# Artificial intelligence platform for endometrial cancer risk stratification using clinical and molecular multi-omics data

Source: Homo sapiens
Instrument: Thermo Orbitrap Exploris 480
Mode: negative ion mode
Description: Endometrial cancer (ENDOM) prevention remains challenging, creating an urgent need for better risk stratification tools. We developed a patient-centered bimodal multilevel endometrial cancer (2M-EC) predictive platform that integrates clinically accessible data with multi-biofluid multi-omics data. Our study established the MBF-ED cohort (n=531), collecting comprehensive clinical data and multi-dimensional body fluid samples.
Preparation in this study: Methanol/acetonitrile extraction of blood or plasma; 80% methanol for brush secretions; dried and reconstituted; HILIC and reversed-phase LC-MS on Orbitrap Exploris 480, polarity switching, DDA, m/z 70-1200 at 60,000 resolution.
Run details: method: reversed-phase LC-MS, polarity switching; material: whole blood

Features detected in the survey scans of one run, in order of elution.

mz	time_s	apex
237.222	486	6.8e5
447.348	486	6.4e5
1071.661	487	2.2e6
211.170	487	1.8e6
149.010	487	1.5e6
556.305	487	1.4e6
166.040	487	1.1e6
365.233	487	8.9e5
786.528	487	6.9e5
496.304	488	4.3e6
285.207	488	4.3e6
660.349	488	3.5e6
540.331	488	3.4e6
1097.677	488	3.1e6
554.299	488	2.4e6
482.294	488	1.4e6
389.306	488	9.5e5
242.080	488	8.3e5
241.217	488	8.0e5
573.315	488	7.0e5
466.294	488	2.3e6
716.487	488	1.8e6
509.293	488	1.4e6
591.353	488	1.1e6
391.249	488	8.6e5
301.202	488	8.4e5
408.283	488	7.3e5
323.223	489	3.8e6
1043.609	489	3.0e6
409.296	489	2.7e6
740.487	489	1.6e6
531.369	489	1.3e6
609.255	489	1.3e6
1095.661	489	1.2e6
267.233	489	1.2e6
331.184	489	7.8e5
1017.594	489	7.5e5
498.351	489	5.8e5
327.233	489	5.6e6
450.262	489	4.0e6
